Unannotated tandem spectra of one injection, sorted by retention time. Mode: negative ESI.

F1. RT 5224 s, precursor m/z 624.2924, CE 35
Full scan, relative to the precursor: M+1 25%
m=540.1487 i=1000
m=605.1480 i=237
m=480.1810 i=229
m=606.2770 i=114
m=564.5040 i=69
m=293.1620 i=55
m=580.0618 i=53
m=393.6945 i=46
m=529.3354 i=42
m=593.5245 i=41
m=581.4171 i=35
m=563.7316 i=34
m=523.3090 i=33
m=572.3521 i=30
m=281.1866 i=30
m=558.2910 i=27
m=221.0563 i=24
m=344.2496 i=24
m=229.0741 i=23
m=598.9660 i=23
m=552.2521 i=22
m=279.9859 i=22
m=405.2809 i=20
m=578.2061 i=20

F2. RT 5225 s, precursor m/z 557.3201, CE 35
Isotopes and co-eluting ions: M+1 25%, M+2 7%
m=480.3665 i=1000
m=513.1296 i=412
m=539.3959 i=354
m=375.1197 i=182
m=499.4170 i=121
m=464.8111 i=108
m=511.5756 i=96
m=521.3797 i=94
m=367.1819 i=94
m=513.7667 i=68
m=397.2573 i=62
m=224.9799 i=62
m=405.3257 i=59
m=408.4741 i=58
m=463.2298 i=58
m=475.4297 i=57
m=536.8726 i=57
m=295.1560 i=55
m=289.3394 i=54
m=227.1236 i=49
m=181.2029 i=46
m=343.8742 i=46
m=445.3083 i=46
m=443.5083 i=44
m=255.2657 i=44
m=471.3376 i=43
m=497.2264 i=43
m=435.5226 i=42

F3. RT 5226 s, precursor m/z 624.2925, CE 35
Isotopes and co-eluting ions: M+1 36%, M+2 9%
m=540.2339 i=1000
m=480.4156 i=282
m=605.6167 i=153
m=606.4832 i=132
m=561.5262 i=126
m=563.5142 i=93
m=564.4833 i=70
m=343.0950 i=63
m=354.8713 i=50
m=578.4312 i=48
m=545.8732 i=45
m=579.8714 i=36
m=596.6077 i=35
m=604.8419 i=34
m=405.1509 i=32
m=496.1560 i=28
m=534.5848 i=28
m=552.3773 i=28
m=237.1571 i=27
m=389.3543 i=27
m=363.3584 i=25
m=539.1868 i=24
m=548.2267 i=24
m=562.6196 i=20
m=538.5001 i=20

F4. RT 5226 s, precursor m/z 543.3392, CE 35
m=483.4666 i=1000
m=482.7209 i=502
m=481.3114 i=165
m=525.2982 i=122
m=480.4045 i=48
m=343.1250 i=46
m=499.0126 i=30
m=394.1885 i=25
m=522.9810 i=24
m=413.2369 i=24
m=385.4725 i=23
m=497.7692 i=21
m=280.0526 i=21
m=297.2380 i=20

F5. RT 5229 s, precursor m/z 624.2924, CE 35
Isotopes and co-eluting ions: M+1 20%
m=540.0899 i=1000
m=606.7421 i=171
m=605.6995 i=143
m=480.4237 i=119
m=393.2449 i=88
m=603.9171 i=88
m=609.6848 i=84
m=578.2906 i=78
m=580.7084 i=67
m=564.0170 i=61
m=481.4380 i=55
m=551.8821 i=51
m=575.7215 i=44
m=370.2756 i=34
m=536.2972 i=34
m=447.2017 i=33
m=418.4174 i=27
m=492.9146 i=26
m=422.0413 i=26
m=582.4879 i=25
m=566.4372 i=24
m=579.7170 i=23
m=468.9441 i=21
m=462.2598 i=21
m=593.1029 i=20

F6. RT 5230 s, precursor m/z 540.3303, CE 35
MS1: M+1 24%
m=480.3188 i=1000

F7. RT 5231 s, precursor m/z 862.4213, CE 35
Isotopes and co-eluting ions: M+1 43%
m=802.4229 i=1000
m=803.4765 i=145
m=844.4721 i=44

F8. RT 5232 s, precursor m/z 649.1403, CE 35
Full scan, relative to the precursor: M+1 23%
m=605.3274 i=1000
m=631.5703 i=107
m=604.6874 i=79
m=593.8124 i=67
m=589.4210 i=63
m=603.5054 i=62
m=580.9911 i=61
m=615.4133 i=60
m=633.7083 i=60
m=531.7993 i=57
m=619.5555 i=56
m=551.3497 i=56
m=629.0076 i=49
m=588.4362 i=48
m=443.3742 i=45
m=313.0604 i=40
m=587.1293 i=40
m=269.0799 i=38
m=453.5311 i=37
m=586.1541 i=32
m=487.2233 i=32
m=595.6006 i=31
m=289.2822 i=31
m=533.4088 i=30
m=612.7083 i=28
m=313.8748 i=28
m=621.1389 i=26
m=607.5515 i=25

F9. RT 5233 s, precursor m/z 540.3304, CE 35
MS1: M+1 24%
m=480.3431 i=1000

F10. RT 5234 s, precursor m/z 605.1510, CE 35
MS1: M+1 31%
m=269.1292 i=1000
m=563.2577 i=729
m=473.1537 i=302
m=545.1908 i=246
m=443.1069 i=53
m=311.1332 i=51
m=455.3705 i=25

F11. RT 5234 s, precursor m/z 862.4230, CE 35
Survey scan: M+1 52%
m=802.4011 i=1000
m=803.4907 i=89
m=844.3748 i=60

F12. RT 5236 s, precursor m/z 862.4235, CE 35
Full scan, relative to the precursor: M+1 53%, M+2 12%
m=802.4369 i=1000
m=803.4660 i=110
m=844.3808 i=56

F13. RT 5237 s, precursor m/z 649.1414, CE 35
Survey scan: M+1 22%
m=605.2524 i=1000
m=631.6431 i=143
m=590.4383 i=87
m=575.3384 i=54
m=581.3387 i=47
m=510.1896 i=38
m=384.2251 i=37
m=333.3013 i=32
m=603.1827 i=31
m=546.9954 i=29
m=465.3778 i=28
m=459.4466 i=28
m=614.1686 i=27
m=432.1254 i=25
m=589.1663 i=23
m=587.5833 i=23
m=550.5361 i=22
m=437.3584 i=21
m=481.2112 i=20
m=559.4963 i=20

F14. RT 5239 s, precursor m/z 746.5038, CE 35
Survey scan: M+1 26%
m=279.3508 i=1000
m=255.2993 i=884
m=280.2717 i=604
m=682.0496 i=338
m=256.3109 i=289
m=510.3312 i=206
m=415.2802 i=188
m=508.4545 i=177
m=509.4768 i=162
m=416.3193 i=147
m=727.5834 i=145
m=489.3773 i=130
m=507.4341 i=130
m=681.3018 i=107
m=483.4693 i=82
m=490.3917 i=74
m=465.4356 i=66
m=392.4570 i=64
m=547.4028 i=63
m=463.3217 i=56
m=391.3973 i=53
m=710.6061 i=52
m=700.4053 i=51
m=703.3415 i=51
m=725.9786 i=47
m=464.7541 i=39
m=636.9685 i=37
m=459.2647 i=33

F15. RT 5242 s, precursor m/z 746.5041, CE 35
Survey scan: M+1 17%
m=279.2828 i=1000
m=255.3159 i=750
m=681.8875 i=620
m=509.4615 i=276
m=508.2585 i=220
m=415.2706 i=187
m=510.3683 i=182
m=489.4284 i=130
m=416.3480 i=121
m=507.3108 i=104
m=727.5779 i=81
m=483.4056 i=78
m=391.9863 i=74
m=282.1717 i=53
m=603.8388 i=44
m=278.2352 i=43
m=701.3545 i=42
m=731.5409 i=40
m=490.3790 i=39
m=648.3506 i=35
m=662.2582 i=32
m=702.8553 i=32
m=591.2060 i=28
m=699.9955 i=27
m=306.0697 i=25
m=683.2349 i=21
m=588.7943 i=21

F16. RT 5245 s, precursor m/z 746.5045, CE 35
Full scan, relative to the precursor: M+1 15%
m=279.3474 i=1000
m=681.9394 i=456
m=509.4893 i=349
m=508.4272 i=305
m=256.2990 i=289
m=415.4086 i=220
m=507.3276 i=165
m=727.6255 i=149
m=510.4432 i=132
m=483.2582 i=107
m=490.1898 i=103
m=728.4963 i=88
m=416.1777 i=80
m=489.2045 i=73
m=700.1744 i=69
m=702.0308 i=66
m=465.1934 i=64
m=480.2043 i=58
m=403.3656 i=49
m=703.7997 i=47
m=559.5359 i=47
m=710.4112 i=40
m=729.5630 i=36
m=581.3414 i=35
m=392.3124 i=35
m=580.5367 i=23
m=368.3095 i=22
m=467.4875 i=22

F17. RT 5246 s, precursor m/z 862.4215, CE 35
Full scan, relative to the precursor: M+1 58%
m=803.3947 i=1000
m=845.4360 i=59
m=804.5192 i=50

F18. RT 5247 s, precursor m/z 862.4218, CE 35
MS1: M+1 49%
m=803.3688 i=1000
m=845.5027 i=69
m=804.4592 i=40

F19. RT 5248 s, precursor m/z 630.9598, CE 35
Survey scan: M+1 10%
m=199.0715 i=1000
m=563.3156 i=663
m=281.0607 i=624
m=200.2090 i=554
m=585.2749 i=445
m=331.1096 i=407
m=279.3414 i=286
m=611.8422 i=262
m=562.1011 i=245
m=431.0448 i=223
m=201.1529 i=215
m=319.2024 i=208
m=570.4135 i=191
m=332.0964 i=181
m=300.1522 i=176
m=613.5908 i=172
m=449.1836 i=166
m=225.2409 i=164
m=269.2252 i=163
m=587.3422 i=160
m=354.2763 i=141
m=584.2178 i=136
m=380.9851 i=128
m=448.2349 i=118
m=612.4963 i=110
m=369.0550 i=109
m=352.6686 i=105
m=599.4294 i=100

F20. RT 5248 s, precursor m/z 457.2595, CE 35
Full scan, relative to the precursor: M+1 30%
m=145.0231 i=1000
m=439.4180 i=243
m=413.3669 i=200
m=410.9764 i=93
m=311.2683 i=83
m=441.3957 i=58
m=397.3723 i=49
m=163.0642 i=35
m=421.4834 i=34
m=255.3202 i=32
m=427.2829 i=32
m=377.3074 i=31
m=395.4473 i=30
m=369.3161 i=24
m=359.2978 i=23
m=438.7393 i=22
m=336.9290 i=21
m=429.1483 i=21

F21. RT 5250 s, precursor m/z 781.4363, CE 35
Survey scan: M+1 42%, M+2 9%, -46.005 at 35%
m=735.3200 i=1000
m=381.0187 i=562
m=736.6890 i=518
m=675.6408 i=369
m=763.8430 i=313
m=683.2573 i=260
m=737.4880 i=254
m=763.2333 i=252
m=762.1425 i=251
m=721.2794 i=210
m=421.4570 i=194
m=765.3038 i=180
m=693.4575 i=179
m=535.1678 i=174
m=712.6353 i=163
m=298.3428 i=162
m=539.5696 i=123
m=331.1078 i=122
m=761.4029 i=120
m=738.7117 i=111
m=482.1907 i=106
m=623.4588 i=105
m=591.6526 i=100
m=657.7038 i=94
m=479.6767 i=91
m=513.3950 i=91
m=705.4647 i=88
m=719.0864 i=86

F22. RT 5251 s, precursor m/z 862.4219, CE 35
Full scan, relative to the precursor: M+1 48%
m=803.4223 i=1000
m=804.4753 i=78
m=845.3790 i=74
m=802.4329 i=73

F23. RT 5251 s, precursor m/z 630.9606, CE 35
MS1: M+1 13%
m=279.3306 i=1000
m=331.0030 i=570
m=448.2593 i=440
m=584.9421 i=404
m=584.1760 i=344
m=199.2374 i=330
m=612.5493 i=310
m=431.1373 i=259
m=297.1711 i=231
m=441.3347 i=195
m=369.1514 i=169
m=281.3238 i=154
m=370.0986 i=149
m=219.0100 i=147
m=269.2356 i=141
m=482.0245 i=136
m=567.1585 i=130
m=563.2923 i=125
m=611.0157 i=111
m=427.4597 i=110
m=345.1067 i=107
m=546.3528 i=106
m=323.0640 i=103
m=319.2489 i=100
m=517.4634 i=97
m=381.2539 i=97
m=614.0710 i=97
m=439.4802 i=93

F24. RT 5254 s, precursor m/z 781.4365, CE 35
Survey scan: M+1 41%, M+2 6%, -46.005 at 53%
m=735.2175 i=1000
m=763.3015 i=414
m=735.8196 i=264
m=581.0563 i=198
m=592.0126 i=139
m=627.8840 i=107
m=701.8102 i=102
m=235.1800 i=101
m=280.9026 i=92
m=431.0222 i=89
m=737.6404 i=81
m=723.4877 i=78
m=545.1852 i=77
m=530.9650 i=70
m=705.1664 i=66
m=419.2743 i=61
m=511.3301 i=58
m=268.8889 i=54
m=713.2602 i=52
m=446.9274 i=52
m=537.4098 i=50
m=761.1796 i=49
m=541.2748 i=47
m=371.7394 i=44
m=561.6418 i=43
m=685.3945 i=42
m=548.1867 i=41
m=424.2634 i=38

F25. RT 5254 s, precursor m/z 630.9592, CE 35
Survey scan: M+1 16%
m=563.2307 i=1000
m=281.0498 i=626
m=381.0123 i=472
m=586.3397 i=445
m=547.0310 i=404
m=331.1648 i=335
m=447.3356 i=332
m=318.9764 i=325
m=199.0701 i=296
m=200.2023 i=258
m=612.2748 i=247
m=448.2906 i=175
m=279.1274 i=168
m=449.1793 i=164
m=585.1639 i=145
m=587.6051 i=142
m=599.4485 i=137
m=613.2150 i=135
m=484.3493 i=124
m=496.2929 i=119
m=479.4592 i=112
m=595.6306 i=112
m=567.8583 i=109
m=554.6573 i=102
m=367.9495 i=101
m=369.1874 i=89
m=358.9557 i=89
m=396.2897 i=81

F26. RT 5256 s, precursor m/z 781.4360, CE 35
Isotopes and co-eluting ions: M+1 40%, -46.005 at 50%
m=735.3110 i=1000
m=763.4496 i=483
m=737.1609 i=311
m=630.9099 i=265
m=331.1866 i=263
m=654.3493 i=236
m=381.0553 i=151
m=762.6102 i=142
m=521.5308 i=135
m=531.1000 i=129
m=720.7063 i=113
m=562.9721 i=111
m=281.0237 i=101
m=713.3977 i=99
m=580.9184 i=95
m=269.0227 i=91
m=764.1277 i=91
m=691.5705 i=77
m=587.4766 i=77
m=723.2080 i=75
m=545.9049 i=63
m=565.2557 i=61
m=237.1237 i=61
m=676.8175 i=58
m=681.5884 i=56
m=291.0483 i=56
m=577.2054 i=56
m=757.6063 i=55

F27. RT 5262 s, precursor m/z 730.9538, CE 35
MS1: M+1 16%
m=280.9920 i=1000
m=369.1554 i=659
m=712.7133 i=596
m=713.5177 i=486
m=716.0911 i=482
m=671.5032 i=463
m=715.3807 i=460
m=684.5696 i=401
m=331.1157 i=358
m=686.7473 i=355
m=694.6232 i=302
m=506.0154 i=269
m=691.2563 i=227
m=481.0674 i=227
m=418.6920 i=220
m=507.1858 i=214
m=581.1133 i=207
m=431.0011 i=198
m=381.1077 i=173
m=235.0655 i=171
m=314.2394 i=170
m=624.0488 i=148
m=452.5490 i=145
m=326.2728 i=142
m=561.2231 i=138
m=531.1901 i=132
m=656.5027 i=126
m=689.8355 i=126

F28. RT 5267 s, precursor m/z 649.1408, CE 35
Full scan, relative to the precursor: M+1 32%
m=605.1660 i=1000
m=630.5420 i=82
m=602.8947 i=72
m=586.3635 i=30
m=495.6909 i=28
m=631.6008 i=27
m=417.0858 i=25
m=584.0862 i=24
m=611.4128 i=22
m=318.2435 i=22
m=427.2354 i=22
m=603.6058 i=21

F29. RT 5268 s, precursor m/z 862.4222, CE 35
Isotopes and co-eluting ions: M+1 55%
m=802.4323 i=1000
m=803.5655 i=91
m=844.4423 i=60

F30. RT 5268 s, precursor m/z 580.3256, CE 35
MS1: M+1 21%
m=562.3204 i=1000
m=365.2832 i=98
m=347.4130 i=50

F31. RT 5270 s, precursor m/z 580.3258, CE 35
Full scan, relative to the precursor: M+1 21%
m=562.2706 i=1000
m=365.3763 i=92
m=347.4037 i=87

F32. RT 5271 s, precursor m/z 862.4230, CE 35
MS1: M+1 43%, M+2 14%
m=802.4635 i=1000
m=803.4905 i=103
m=844.4167 i=44
m=612.1666 i=28

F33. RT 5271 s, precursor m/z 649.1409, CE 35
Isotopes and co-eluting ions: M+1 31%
m=605.1414 i=1000
m=621.3718 i=55
m=630.6884 i=43
m=584.2852 i=42
m=631.9317 i=42
m=581.4604 i=34
m=613.2895 i=31
m=475.7291 i=31
m=591.5095 i=30
m=595.4594 i=30
m=531.0200 i=30
m=602.6762 i=26
m=480.4584 i=26
m=587.0987 i=25
m=563.3702 i=25
m=353.2041 i=25
m=415.0490 i=24
m=564.5295 i=24
m=620.7701 i=24
m=589.7614 i=24
m=567.2193 i=23
m=489.6817 i=22
m=491.2089 i=22
m=617.6613 i=21

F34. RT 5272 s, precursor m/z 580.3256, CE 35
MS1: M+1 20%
m=562.3762 i=1000
m=365.3841 i=133
m=561.6705 i=98
m=347.3717 i=69

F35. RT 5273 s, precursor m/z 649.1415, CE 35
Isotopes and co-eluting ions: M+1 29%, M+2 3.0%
m=605.1725 i=1000
m=630.2227 i=149
m=631.1086 i=95
m=587.8692 i=83
m=631.8646 i=50
m=626.9772 i=47
m=605.9590 i=44
m=589.2131 i=33
m=253.0483 i=33
m=560.6741 i=30
m=342.2980 i=28
m=603.5882 i=26
m=562.2116 i=26
m=585.0413 i=25
m=609.2106 i=25
m=584.3024 i=24
m=547.6463 i=24
m=561.4785 i=23
m=404.7716 i=22
m=489.3212 i=21

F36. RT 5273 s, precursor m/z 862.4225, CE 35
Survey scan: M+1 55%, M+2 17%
m=802.3939 i=1000
m=844.4498 i=93
m=803.4710 i=86

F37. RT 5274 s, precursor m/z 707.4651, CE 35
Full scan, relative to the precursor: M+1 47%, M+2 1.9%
m=279.2012 i=1000
m=277.1927 i=716
m=280.3318 i=456
m=446.1669 i=188
m=662.0717 i=131
m=689.5961 i=116
m=445.0947 i=114
m=672.1455 i=76
m=617.8056 i=72
m=649.5936 i=70
m=663.9763 i=66
m=673.2980 i=43
m=618.8389 i=42
m=686.4785 i=37
m=690.3383 i=37
m=647.6999 i=36
m=591.8505 i=36
m=448.3638 i=35
m=452.3306 i=35
m=646.2018 i=35
m=645.2089 i=32
m=646.8284 i=32
m=473.9421 i=29
m=476.5111 i=25
m=305.9373 i=25
m=337.0211 i=25
m=654.0527 i=25
m=644.0344 i=24

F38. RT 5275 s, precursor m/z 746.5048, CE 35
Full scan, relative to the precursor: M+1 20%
m=279.2379 i=1000
m=280.1882 i=457
m=682.1072 i=294
m=416.3387 i=257
m=509.3956 i=246
m=510.3801 i=243
m=508.4016 i=186
m=507.3241 i=177
m=490.4046 i=134
m=415.1915 i=117
m=483.5371 i=76
m=489.3092 i=61
m=702.3796 i=58
m=465.3813 i=44
m=281.3135 i=40
m=699.6307 i=39
m=700.2582 i=36
m=414.1345 i=35
m=391.2380 i=30
m=615.2859 i=30
m=728.0329 i=28
m=686.2598 i=28
m=662.2841 i=24
m=257.2215 i=21
m=346.1633 i=21
m=727.1902 i=21

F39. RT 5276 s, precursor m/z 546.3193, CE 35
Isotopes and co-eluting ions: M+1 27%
m=349.4169 i=1000

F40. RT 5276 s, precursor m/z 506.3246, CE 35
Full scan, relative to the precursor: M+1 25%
m=462.4695 i=1000
m=242.0754 i=874
m=489.5477 i=747
m=487.5067 i=736
m=447.2930 i=559
m=470.3969 i=471
m=461.8673 i=386
m=488.4800 i=371
m=444.7883 i=361
m=460.4211 i=349
m=475.3320 i=316
m=240.9870 i=293
m=443.0331 i=235
m=503.9797 i=208
m=160.9520 i=176
m=376.4581 i=166
m=412.2571 i=146
m=339.2123 i=145
m=490.3904 i=142
m=396.2675 i=132
m=404.1049 i=131
m=437.7614 i=128
m=427.4013 i=127
m=491.2614 i=118
m=225.1210 i=118
m=476.4730 i=103
m=469.3874 i=100
m=283.0161 i=100

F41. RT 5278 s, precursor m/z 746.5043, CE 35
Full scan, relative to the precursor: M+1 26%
m=279.1943 i=1000
m=681.9900 i=633
m=280.3449 i=573
m=510.3438 i=487
m=509.2642 i=480
m=507.1614 i=416
m=508.2760 i=393
m=256.2802 i=304
m=415.3856 i=227
m=490.4270 i=206
m=488.6960 i=182
m=416.3663 i=172
m=484.4933 i=167
m=727.5153 i=144
m=701.5191 i=106
m=700.5974 i=86
m=483.2073 i=85
m=414.6549 i=83
m=466.0635 i=77
m=680.9623 i=70
m=677.9713 i=57
m=391.2287 i=49
m=683.4600 i=47
m=397.3942 i=42
m=433.0925 i=39
m=685.7307 i=38
m=728.4293 i=30
m=672.5855 i=29

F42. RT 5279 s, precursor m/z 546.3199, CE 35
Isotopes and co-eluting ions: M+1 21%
m=349.3347 i=1000

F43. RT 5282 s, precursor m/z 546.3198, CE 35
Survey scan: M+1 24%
m=349.3163 i=1000
m=500.3323 i=24

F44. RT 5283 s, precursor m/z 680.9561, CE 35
m=449.2624 i=1000
m=431.2033 i=268
m=636.2018 i=185
m=249.2887 i=157
m=637.2198 i=121
m=281.0085 i=112
m=633.7549 i=110
m=662.4286 i=101
m=467.6603 i=81
m=219.0775 i=74
m=387.3403 i=63
m=635.0214 i=62
m=480.8947 i=60
m=575.8494 i=60
m=644.3510 i=52
m=400.0031 i=49
m=331.9433 i=48
m=519.2812 i=47
m=663.2891 i=42
m=380.9051 i=42
m=235.1235 i=41
m=487.3414 i=40
m=421.1696 i=39
m=605.8927 i=38
m=563.2789 i=35
m=212.2146 i=35
m=370.9216 i=34
m=579.4189 i=33

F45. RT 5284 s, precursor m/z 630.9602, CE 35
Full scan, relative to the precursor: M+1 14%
m=380.9874 i=1000
m=563.2703 i=521
m=331.0869 i=498
m=269.2244 i=465
m=448.2059 i=447
m=199.1132 i=446
m=584.0696 i=421
m=562.6173 i=412
m=280.1210 i=400
m=281.0220 i=379
m=279.2354 i=363
m=481.2809 i=291
m=613.4557 i=278
m=571.5235 i=253
m=449.3093 i=236
m=369.1174 i=235
m=546.3807 i=232
m=602.1206 i=210
m=570.6458 i=209
m=588.3720 i=205
m=587.3454 i=200
m=612.4875 i=198
m=498.9777 i=188
m=552.2180 i=182
m=516.1727 i=166
m=610.9236 i=166
m=199.9866 i=165
m=558.2790 i=161

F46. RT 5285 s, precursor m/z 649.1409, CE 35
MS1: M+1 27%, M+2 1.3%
m=606.2077 i=1000
m=604.6872 i=104
m=591.4300 i=88
m=533.7953 i=87
m=613.2050 i=78
m=585.7515 i=58
m=631.7775 i=55
m=587.4011 i=48
m=565.8137 i=44
m=631.0756 i=40
m=632.6580 i=38
m=311.3027 i=34
m=478.7730 i=33
m=475.3525 i=32
m=627.3474 i=31
m=407.3795 i=25
m=599.9883 i=22
m=477.5236 i=21
m=630.1176 i=21

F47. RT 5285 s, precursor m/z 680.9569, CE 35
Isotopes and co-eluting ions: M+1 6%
m=449.3197 i=1000
m=636.2126 i=529
m=662.7296 i=450
m=660.8892 i=238
m=218.8277 i=194
m=431.1975 i=190
m=281.0596 i=176
m=279.1003 i=161
m=411.3879 i=159
m=352.4067 i=137
m=630.7852 i=128
m=635.0792 i=113
m=637.3051 i=109
m=381.2634 i=105
m=249.1173 i=104
m=455.6655 i=104
m=622.3054 i=103
m=468.9554 i=97
m=622.9638 i=90
m=531.1858 i=89
m=331.1347 i=87
m=599.4442 i=86
m=369.1890 i=78
m=617.4479 i=75
m=561.3881 i=68
m=404.9632 i=68
m=510.6704 i=63
m=650.7040 i=59

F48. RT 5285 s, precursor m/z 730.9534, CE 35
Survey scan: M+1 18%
m=330.8143 i=1000
m=481.1305 i=928
m=711.0098 i=665
m=469.0121 i=618
m=670.6168 i=587
m=669.6113 i=586
m=712.0479 i=527
m=381.0049 i=495
m=701.8733 i=445
m=668.4743 i=438
m=281.1660 i=432
m=345.7776 i=431
m=560.3210 i=396
m=722.0376 i=379
m=713.1887 i=369
m=581.1353 i=350
m=512.9825 i=337
m=369.1160 i=337
m=343.2302 i=313
m=565.1017 i=295
m=435.4685 i=294
m=456.2651 i=286
m=684.9500 i=282
m=473.4460 i=267
m=501.4297 i=267
m=634.1223 i=267
m=578.0114 i=254
m=267.1969 i=225

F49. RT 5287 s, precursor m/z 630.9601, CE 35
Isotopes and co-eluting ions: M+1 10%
m=280.2574 i=1000
m=331.1291 i=757
m=281.1307 i=685
m=584.7193 i=600
m=612.6474 i=361
m=591.0192 i=359
m=381.1948 i=353
m=481.2242 i=335
m=585.4357 i=314
m=513.4171 i=288
m=613.4910 i=260
m=447.4252 i=251
m=431.0518 i=249
m=563.1928 i=212
m=562.3566 i=212
m=369.1317 i=208
m=279.3165 i=198
m=494.2466 i=187
m=219.1601 i=173
m=448.3583 i=171
m=439.1309 i=170
m=600.1655 i=149
m=495.3331 i=142
m=611.2016 i=134
m=503.2186 i=125
m=526.0565 i=115
m=589.7496 i=103
m=319.1274 i=100

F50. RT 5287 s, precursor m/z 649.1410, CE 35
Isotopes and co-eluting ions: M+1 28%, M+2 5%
m=606.3457 i=1000
m=605.5641 i=207
m=631.4988 i=180
m=591.5795 i=93
m=587.3384 i=85
m=603.6747 i=54
m=641.5082 i=43
m=405.1839 i=34
m=521.7757 i=30
m=567.3870 i=26
m=573.9619 i=23
m=635.6694 i=22
m=338.2778 i=22
m=458.3185 i=22
m=608.7327 i=20
m=259.1087 i=20
m=585.8813 i=20

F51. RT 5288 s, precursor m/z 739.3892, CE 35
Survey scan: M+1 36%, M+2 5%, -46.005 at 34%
m=693.4201 i=1000
m=692.7333 i=132
m=461.3372 i=92
m=653.0689 i=88
m=695.2053 i=78
m=249.2466 i=76
m=279.3006 i=69
m=716.7118 i=55
m=696.8026 i=40
m=720.6857 i=39
m=678.9792 i=38
m=703.4157 i=38
m=671.2418 i=36
m=655.2648 i=29
m=632.6196 i=26
m=721.4153 i=23
m=466.9407 i=23
m=437.0800 i=22
m=639.2028 i=20

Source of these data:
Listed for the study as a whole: Petroselinum crispum, blank sample
MS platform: LTQ-FT (Thermo Fisher Scientific)
Sample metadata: organism: Petroselinum crispum; cultivar: Paramount; tissue: shoot; treatment: greenhouse grown
Title: LC-MS analysis of parsley
